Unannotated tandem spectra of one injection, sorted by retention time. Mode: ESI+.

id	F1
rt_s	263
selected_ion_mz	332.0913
# m/z (Th), Height
139.9599, 27
155.9389, 25
161.9482, 25
184.2005, 29
198.1558, 24
203.0890, 22
204.0887, 27
221.0414, 100
223.0568, 24
235.0607, 66
236.0606, 25
238.0512, 34
262.0146, 31
271.0453, 25
$$$$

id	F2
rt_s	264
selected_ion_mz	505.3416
# m/z (Th), Height
99.0056, 7
212.9400, 6
235.0015, 6
257.9936, 6
298.0527, 8
316.1030, 6
340.8692, 7
368.8403, 6
378.0129, 7
425.1105, 7
447.2808, 8
456.4827, 7
495.0373, 8
505.3342, 100
$$$$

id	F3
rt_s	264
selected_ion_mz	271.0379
# m/z (Th), Height
125.0201, 28
171.0983, 25
183.1002, 25
192.0898, 29
202.0767, 58
221.0400, 100
221.2740, 22
235.0584, 41
237.0624, 22
238.0518, 28
238.0778, 22
255.0101, 39
255.9980, 28
271.0376, 26
$$$$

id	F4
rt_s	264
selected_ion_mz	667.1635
# m/z (Th), Height
128.0649, 23
210.0456, 22
231.0013, 41
235.0608, 32
246.0106, 22
274.0736, 22
315.9756, 23
316.0939, 100
317.0911, 28
318.0905, 94
445.5020, 23
478.0614, 23
514.7720, 23
517.2451, 24
$$$$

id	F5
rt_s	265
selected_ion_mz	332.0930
# m/z (Th), Height
105.9250, 25
123.1114, 29
134.0800, 26
143.8552, 50
149.0188, 36
173.8952, 29
204.9027, 29
221.0387, 73
222.0481, 100
223.0539, 26
231.0096, 26
235.0575, 86
258.0447, 32
271.0474, 41
$$$$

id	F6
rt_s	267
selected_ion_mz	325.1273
# m/z (Th), Height
46.9348, 30
81.0197, 30
91.0544, 62
119.0509, 100
120.0523, 27
147.0570, 87
158.0338, 25
183.0124, 74
185.1230, 25
193.0870, 34
198.1196, 25
200.0412, 28
210.1323, 36
239.0525, 25
$$$$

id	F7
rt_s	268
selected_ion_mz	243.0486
# m/z (Th), Height
93.0596, 22
98.9879, 24
119.9978, 33
143.0901, 22
144.0631, 32
147.0095, 22
150.0069, 22
156.9909, 24
160.0115, 22
183.0141, 25
190.9882, 21
194.0220, 26
210.0458, 21
237.9855, 100
$$$$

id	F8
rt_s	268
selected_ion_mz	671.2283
# m/z (Th), Height
120.9982, 5
222.0200, 18
237.0165, 4
280.9967, 4
345.1045, 4
347.1036, 100
348.1050, 18
349.0882, 8
353.1042, 6
363.0730, 4
364.0741, 4
381.0670, 6
399.0916, 5
438.5060, 4
$$$$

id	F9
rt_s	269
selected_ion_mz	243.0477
# m/z (Th), Height
101.9332, 79
119.0485, 66
121.0290, 35
147.0142, 100
159.0060, 35
160.9887, 52
172.0029, 33
174.0239, 44
178.0191, 54
186.0801, 44
193.0198, 35
206.0137, 49
237.9828, 58
239.9764, 34
$$$$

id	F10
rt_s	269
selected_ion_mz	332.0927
# m/z (Th), Height
203.0858, 15
210.9813, 15
221.0410, 100
222.0482, 78
223.0501, 20
234.0517, 29
235.0558, 32
236.0696, 38
238.0529, 18
255.0028, 18
256.0027, 16
257.0125, 30
258.1951, 16
271.0364, 30
$$$$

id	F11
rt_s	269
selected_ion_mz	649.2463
# m/z (Th), Height
119.0493, 12
137.0602, 7
147.0570, 10
183.0109, 46
185.0069, 7
200.0387, 42
201.0426, 11
202.0398, 6
243.0435, 100
244.0199, 6
244.0450, 16
325.1213, 39
326.1270, 19
372.1081, 6
$$$$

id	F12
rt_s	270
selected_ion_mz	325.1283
# m/z (Th), Height
91.0549, 50
92.0584, 9
119.0490, 100
120.0529, 10
121.0641, 6
137.0598, 14
147.0560, 52
148.0598, 14
183.0123, 96
184.0118, 6
185.0091, 8
185.1273, 7
200.0350, 24
226.0187, 7
$$$$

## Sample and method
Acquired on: maXis
Extract: methanol
Run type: standard
Dose: 10 µM
Project: NIH Pharmacologically Active Library
